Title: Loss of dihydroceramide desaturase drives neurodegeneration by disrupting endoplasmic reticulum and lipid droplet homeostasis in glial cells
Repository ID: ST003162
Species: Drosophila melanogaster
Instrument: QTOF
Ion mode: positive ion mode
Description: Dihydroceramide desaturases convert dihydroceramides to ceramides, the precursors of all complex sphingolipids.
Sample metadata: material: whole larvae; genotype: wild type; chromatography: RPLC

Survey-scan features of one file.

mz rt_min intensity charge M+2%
620.560 19.08 1.9e3 - -
201.103 19.09 2.2e3 - -
600.519 19.15 1.8e3 1 -
816.646 19.15 1.4e3 - -
605.476 19.17 1.4e3 - -
623.620 19.18 2.0e3 - -
624.634 19.19 1.5e3 - -
609.602 19.19 1.4e3 - -
587.549 19.20 7.7e3 1 -
603.524 19.20 1.6e3 1 -
652.671 19.20 8.2e3 1 -
696.613 19.27 2.5e3 1 -
710.629 19.28 3.8e3 1 -
597.601 19.28 1.7e3 - -
574.555 19.29 1.6e3 - -
757.595 19.30 1.5e3 - -
614.547 19.31 2.3e3 - -
596.597 19.32 3.8e3 - -
657.506 19.35 5.1e3 1 -
652.551 19.36 6.5e3 1 14
673.480 19.36 3.8e3 1 -
591.496 19.42 4.4e3 1 -
607.469 19.44 2.4e3 - -
774.601 19.46 1.8e3 1 -
577.519 19.50 1.8e3 1 -
684.203 19.52 5.6e3 - -
686.202 19.53 3.3e3 1 -
696.651 19.53 1.4e3 - -
685.204 19.54 4.3e3 - -
638.573 19.59 5.0e3 1 20
659.500 19.59 4.7e3 1 28
643.527 19.60 8.7e3 1 12
679.431 19.64 2.0e3 1 -
123.090 19.72 2.2e3 - -
549.416 19.74 1.5e3 - -
616.564 19.87 2.2e3 1 -
594.582 19.88 1.5e3 - -
745.595 19.98 1.6e3 1 -
129.102 20.01 1.4e3 - -
628.551 20.03 2.0e3 1 -
109.075 20.05 1.3e3 - -
633.507 20.07 1.5e3 - -
771.611 20.09 1.6e3 - -
593.598 20.10 6.9e3 1 13
694.718 20.12 9.8e3 1 14
615.579 20.12 3.8e3 1 -
724.644 20.12 1.6e3 - -
797.626 20.13 1.5e3 1 -
680.702 20.13 4.5e3 1 -
675.496 20.14 7.5e3 1 21
792.671 20.14 1.3e3 - -
738.660 20.15 3.2e3 1 -
681.585 20.19 1.7e3 - -
685.538 20.20 2.8e3 - -
619.527 20.29 7.5e3 1 -
635.500 20.29 3.1e3 1 -
701.511 20.29 2.0e3 - -
686.541 20.29 1.5e3 - -
680.582 20.30 3.0e3 - -
614.571 20.30 2.1e3 - -
758.221 20.37 5.0e3 1 58
645.542 20.38 2.0e3 - -
123.088 20.38 1.8e3 - -
146.165 20.39 2.0e3 - -
706.600 20.42 2.0e3 - -
711.553 20.42 2.0e3 1 -
727.532 20.43 1.4e3 - -
698.254 20.43 1.4e3 - -
624.630 20.44 4.7e3 1 -
945.808 20.53 2.1e3 1 -
813.656 20.54 1.5e3 - -
740.675 20.56 2.1e3 1 -
662.540 20.56 1.9e3 - -
656.582 20.57 5.2e3 1 -
677.511 20.57 2.7e3 1 -
403.233 20.57 1.3e3 - -
661.537 20.58 4.5e3 - -
441.298 20.58 2.7e3 - -
216.923 20.62 1.7e3 - -
760.863 20.70 1.7e3 1 -
453.229 20.71 1.6e3 - -
118.149 20.71 1.5e3 - -
123.087 20.74 1.8e3 - -
82.945 20.75 1.3e3 - -
703.527 20.78 5.6e3 1 22
687.553 20.80 9.2e3 1 17
752.676 20.80 2.3e3 1 -
766.691 20.81 3.0e3 1 -
749.548 20.83 4.9e3 - -
744.592 20.86 4.7e3 1 21
765.523 20.86 2.0e3 - -
727.566 20.86 1.6e3 1 -
771.606 20.86 1.4e3 1 -
226.952 20.86 3.0e3 - -
730.547 20.89 3.2e3 - -
778.691 20.89 2.4e3 - -
713.569 20.90 9.4e3 1 15
792.707 20.90 3.1e3 1 24
729.543 20.91 5.5e3 - -
779.695 20.91 1.4e3 - -
731.548 20.93 1.5e3 - -
551.388 20.95 7.9e3 1 13
64.006 20.98 2.1e3 - -
710.620 21.01 1.8e3 - -
647.560 21.03 7.9e3 1 12
663.533 21.03 2.5e3 1 -
607.565 21.03 1.5e3 - -
642.603 21.04 2.5e3 1 -
833.240 21.04 2.4e3 1 -
772.273 21.05 2.3e3 1 63
832.240 21.06 2.4e3 - -
815.675 21.09 1.5e3 - -
734.629 21.10 6.1e3 1 19
739.584 21.10 5.4e3 1 17
755.559 21.10 3.4e3 1 28
843.703 21.10 1.5e3 1 -
814.670 21.10 1.7e3 - -
819.628 21.10 1.3e3 - -
818.722 21.11 1.6e3 1 -
835.601 21.11 1.4e3 1 -
701.569 21.13 2.1e3 1 -
696.614 21.15 2.4e3 1 -
788.894 21.20 6.6e3 1 20
123.090 21.21 2.1e3 - -
737.561 21.23 1.8e3 - -
722.628 21.25 1.7e3 1 -
727.584 21.25 1.7e3 - -
705.543 21.26 8.4e3 1 18
754.691 21.26 4.5e3 1 -
740.676 21.26 1.6e3 - -
725.640 21.26 1.4e3 - -
768.707 21.27 6.1e3 1 15
800.716 21.28 4.0e3 1 24
721.577 21.29 3.0e3 1 -
699.596 21.29 2.4e3 1 -
786.700 21.30 1.9e3 1 -
751.655 21.34 2.0e3 - -
732.561 21.35 5.6e3 1 -
123.089 21.45 2.0e3 - -
211.194 21.45 1.3e3 - -
780.707 21.45 5.0e3 1 24
766.691 21.45 2.2e3 1 -
794.723 21.46 8.6e3 1 19
752.667 21.47 1.6e3 - -
123.087 21.48 1.7e3 - -
777.671 21.50 1.8e3 - -
792.707 21.52 1.8e3 1 -
806.722 21.53 4.9e3 1 -
820.738 21.54 7.0e3 1 21
778.682 21.55 1.4e3 - -
846.291 21.56 2.4e3 - -
703.584 21.56 2.1e3 1 -
698.629 21.57 2.2e3 1 -
848.291 21.57 1.6e3 1 -
783.590 21.59 6.0e3 1 21
847.293 21.59 1.8e3 - -
767.615 21.59 9.7e3 1 18
846.753 21.59 3.5e3 1 -
906.258 21.59 2.2e3 1 55
832.739 21.59 2.1e3 1 -
549.415 21.61 1.4e3 - -
745.576 21.64 1.7e3 1 -
729.600 21.65 3.1e3 1 -
230.064 21.65 1.4e3 - -
724.645 21.66 3.5e3 1 -
296.258 21.66 1.3e3 - -
789.676 21.69 1.6e3 - -
793.631 21.70 1.8e3 1 -
788.676 21.71 1.9e3 - -
123.090 21.78 2.2e3 - -
750.660 21.80 2.6e3 1 -
755.615 21.82 2.3e3 1 -
490.338 21.82 1.3e3 - -
129.102 21.86 1.4e3 - -
753.671 21.87 2.3e3 - -
817.612 21.87 1.4e3 - -
782.723 21.88 9.8e3 1 17
768.706 21.88 3.6e3 1 -
754.684 21.89 2.3e3 1 -
812.654 21.89 1.6e3 1 -
467.409 21.89 1.4e3 - -
746.625 21.90 1.4e3 - -
779.686 21.92 4.4e3 - -
780.700 21.92 3.8e3 1 -
794.723 21.93 4.9e3 1 -
820.738 21.96 3.4e3 1 -
834.754 21.97 8.8e3 1 -
805.702 21.97 2.9e3 - -
806.715 21.97 2.7e3 1 -
850.776 21.98 2.7e3 - -
788.611 22.00 1.4e3 - -
874.785 22.01 4.6e3 1 -
920.310 22.01 2.5e3 1 100
846.753 22.01 1.3e3 - -
860.769 22.02 3.0e3 - -
796.651 22.03 6.7e3 - -
811.621 22.03 6.4e3 1 -
831.717 22.03 1.5e3 - -
861.772 22.05 1.7e3 - -
876.791 22.10 1.5e3 - -
